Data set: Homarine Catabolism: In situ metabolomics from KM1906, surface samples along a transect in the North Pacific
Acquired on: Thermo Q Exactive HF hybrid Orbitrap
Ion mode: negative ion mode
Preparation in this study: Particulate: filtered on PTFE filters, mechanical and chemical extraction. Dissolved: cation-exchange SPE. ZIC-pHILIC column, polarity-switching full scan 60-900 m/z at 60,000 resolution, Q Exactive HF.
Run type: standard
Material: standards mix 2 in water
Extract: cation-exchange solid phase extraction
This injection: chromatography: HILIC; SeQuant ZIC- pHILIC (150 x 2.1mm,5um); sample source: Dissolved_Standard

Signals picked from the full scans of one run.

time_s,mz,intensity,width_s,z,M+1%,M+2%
4,226.054,3.2e6,5,-,-,-
4,211.063,2.6e6,4,-,-,-
5,98.024,1.6e6,5,-,-,-
5,86.024,1.3e6,4,-,-,-
5,96.008,9.8e5,4,-,-,-
5,72.008,4.5e5,4,-,-,-
5,283.264,1.8e7,4,1,21,-
5,255.233,1.7e7,3,1,18,-
5,116.927,1.2e7,4,-,-,-
5,72.992,3.5e6,4,-,-,-
5,88.987,3.4e6,3,-,-,-
5,96.959,2.8e6,4,-,-,-
5,85.028,1.2e6,4,-,-,-
5,103.003,9.0e5,3,-,-,-
5,99.925,8.4e5,3,-,-,-
5,87.008,4.9e5,4,-,-,-
5,114.933,4.8e5,31,-,-,-
6,85.998,7.1e6,6,-,-,-
6,66.009,2.2e6,6,-,-,-
6,80.964,1.7e6,6,-,-,-
6,76.969,1.6e6,22,-,-,-
6,157.015,1.5e6,65,-,-,-
6,115.003,5.4e5,12,-,-,-
6,171.138,4.9e5,9,-,-,-
8,61.987,1.0e7,9,-,-,-
8,146.965,5.7e5,5,-,-,-
8,154.942,4.9e5,5,-,-,-
10,114.935,1.1e6,342,-,-,-
10,116.933,4.9e5,115,-,-,-
11,101.060,8.0e5,60,-,-,-
12,75.008,8.6e5,33,-,-,-
18,135.944,2.6e6,371,-,-,-
20,106.040,9.9e5,7,-,-,-
34,76.969,1.3e6,31,-,-,-
37,106.040,1.6e6,3,-,-,-
39,106.040,2.1e6,3,-,-,-
43,80.964,6.5e5,12,-,-,-
44,106.040,1.4e6,4,-,-,-
47,75.008,8.1e5,18,-,-,-
58,75.008,7.8e5,15,-,-,-
61,61.987,2.9e6,19,-,-,-
62,80.964,5.9e5,29,-,-,-
63,76.969,1.3e6,18,-,-,-
63,61.987,2.9e6,9,-,-,-
64,172.957,4.6e5,122,-,-,-
72,61.987,2.6e6,7,-,-,-
74,101.060,6.1e5,13,-,-,-
78,76.969,1.1e6,6,-,-,-
79,61.987,2.8e6,5,-,-,-
82,76.969,1.1e6,4,-,-,-
82,106.040,8.5e5,4,-,-,-
83,298.943,1.7e6,9,1,5,5
83,75.008,8.3e5,16,-,-,-
88,61.987,2.9e6,8,-,-,-
88,137.940,1.0e6,100,-,-,-
89,144.964,5.6e5,9,-,-,-
91,214.080,5.1e5,119,-,-,-
93,333.192,8.9e5,9,1,21,-
93,75.008,8.2e5,9,-,-,-
96,61.987,3.0e6,7,-,-,-
97,157.123,1.6e6,12,1,14,-
99,76.969,1.2e6,11,-,-,-
100,61.987,3.0e6,4,-,-,-
100,399.085,5.4e5,12,1,21,-
101,287.119,4.2e6,12,1,20,2
101,101.060,7.3e5,38,-,-,-
102,143.107,1.8e6,9,1,9,-
102,247.119,6.0e5,7,-,-,-
103,231.087,9.8e5,6,1,15,-
104,61.987,3.1e6,10,-,-,-
104,76.969,1.3e6,15,-,-,-
105,135.008,2.0e7,9,1,8,1
105,181.050,1.4e7,9,1,10,1
105,91.018,1.3e6,9,1,8,-
105,188.071,5.4e5,9,-,-,-
106,217.108,4.5e5,7,-,-,-
106,153.019,4.5e5,8,-,-,-
107,273.104,1.1e6,14,1,22,28
107,103.039,1.0e6,8,1,7,-
109,129.091,1.2e6,10,1,10,-
110,289.099,2.1e6,14,1,22,-
111,107.049,3.8e6,8,1,8,-
111,137.940,1.0e6,38,-,-,-
112,201.113,4.9e5,7,1,15,-
113,217.072,5.6e5,6,1,14,-
114,61.987,2.9e6,5,-,-,-
114,163.076,2.8e6,8,1,11,-
114,112.985,8.1e5,5,-,-,-
114,99.008,7.1e5,19,-,-,-
115,200.963,1.2e6,6,-,-,-
120,270.027,1.3e7,7,1,9,8
120,144.045,1.2e7,9,1,9,1
120,140.968,1.5e6,7,-,-,-
120,101.023,1.1e6,9,1,5,-
121,137.023,5.0e6,6,1,8,-
121,106.040,2.8e6,4,1,6,-
121,93.033,2.1e6,7,1,8,-
121,83.024,9.7e5,4,-,-,-
121,191.071,5.7e5,7,1,13,-
121,107.035,4.9e5,4,-,-,-
121,109.040,4.7e5,5,-,-,-
122,61.987,2.8e6,7,-,-,-
123,115.075,5.6e6,6,1,8,-
123,73.028,1.3e6,6,-,-,-
125,171.012,4.6e5,6,-,-,-
127,201.076,4.9e5,6,-,-,-
127,331.109,4.8e5,10,1,25,-
128,145.086,2.6e6,6,1,7,-
129,101.060,6.3e5,17,-,-,-
130,135.044,7.7e5,3,1,15,-
130,206.082,5.3e5,6,1,18,-
132,161.081,3.8e6,6,1,7,-
132,61.987,2.8e6,10,-,-,-
133,363.099,1.1e6,7,1,24,-
134,99.008,5.5e7,4,1,4,1
134,145.050,3.7e7,4,1,6,-
134,91.021,2.7e6,5,-,-,-
134,76.969,1.2e6,10,-,-,-
134,71.013,4.4e5,5,-,-,-
135,101.023,1.4e7,5,1,4,-
135,322.039,4.6e6,5,1,16,5
135,237.124,8.5e5,6,-,-,-
136,131.070,4.1e7,4,1,6,-
136,147.065,1.8e7,4,1,6,-
136,103.039,1.5e7,4,1,5,-
136,101.060,9.3e6,4,1,5,-
136,85.028,3.8e6,4,-,-,-
136,189.076,1.7e6,5,-,-,-
136,269.067,6.6e5,8,-,-,-
136,83.013,5.6e5,5,-,-,-
136,200.038,5.3e5,3,-,-,-
136,188.035,4.9e5,4,-,-,-
137,204.124,1.7e7,8,1,10,-
137,121.028,4.7e6,5,1,8,-
137,303.114,6.0e5,4,-,-,-
137,171.066,5.9e5,4,-,-,-
137,267.120,4.7e5,12,-,-,-
138,61.987,3.0e6,8,-,-,-
140,135.050,5.5e5,4,-,-,-
140,87.044,1.0e6,78,-,-,-
141,106.040,1.3e6,4,-,-,-
142,296.083,1.0e6,25,-,-,-
144,134.046,1.1e7,29,-,-,-
145,61.987,2.7e6,4,-,-,-
146,131.034,1.4e6,30,1,6,-
146,76.969,9.7e5,8,-,-,-
146,116.933,4.7e5,59,-,-,-
148,61.987,2.8e6,5,-,-,-
148,75.008,9.8e5,117,-,-,-
153,61.987,2.5e6,4,-,-,-
153,106.040,1.4e6,5,-,-,-
153,83.024,5.0e5,6,-,-,-
154,124.014,6.4e5,27,-,-,-
156,79.956,6.4e5,30,-,-,-
157,123.011,1.8e7,30,-,-,-
159,121.028,7.0e5,16,-,-,-
161,87.044,9.8e5,19,-,-,-
161,125.007,8.0e5,29,-,-,-
161,296.978,5.0e5,29,-,-,-
161,76.969,1.1e6,17,-,-,-
166,61.987,2.6e6,4,-,-,-
172,61.987,2.6e6,10,-,-,-
173,106.040,9.1e5,5,-,-,-
175,137.940,9.9e5,49,-,-,-
176,125.035,2.9e6,22,1,6,-
176,76.969,1.1e6,8,-,-,-
178,131.034,8.4e5,19,-,-,-
179,106.040,4.6e6,4,-,-,-
179,83.024,1.3e6,4,-,-,-
179,107.035,8.7e5,5,-,-,-
179,109.040,8.1e5,4,-,-,-
179,91.029,6.3e5,5,-,-,-
179,82.040,5.5e5,5,-,-,-
179,132.056,4.4e5,5,-,-,-
181,61.987,2.4e6,6,-,-,-
184,76.969,1.0e6,8,-,-,-
185,115.075,6.1e5,51,-,-,-
188,140.968,1.1e7,21,1,3,10
188,103.039,9.3e5,16,-,-,-
189,117.055,6.3e5,56,-,-,-
190,80.964,1.2e6,27,-,-,-
196,290.039,5.1e5,20,-,-,-
197,116.933,4.7e5,27,-,-,-
198,148.062,1.1e7,28,1,7,-
204,61.987,2.6e6,18,-,-,-
211,122.024,2.7e6,39,-,-,-
211,137.940,9.3e5,21,-,-,-
211,164.107,7.4e5,29,-,-,-
211,80.916,4.8e5,40,-,-,-
213,116.927,1.1e6,29,-,-,-
214,106.040,2.9e6,4,1,5,-
214,75.008,7.7e5,40,-,-,-
214,107.035,6.3e5,5,-,-,-
214,210.059,4.8e5,25,-,-,-
215,250.095,6.2e5,33,1,14,-
215,108.021,1.3e6,5,-,-,-
218,106.040,3.0e6,4,-,-,-
218,61.987,2.8e6,7,-,-,-
218,83.024,7.1e5,6,-,-,-
218,109.040,5.2e5,4,-,-,-
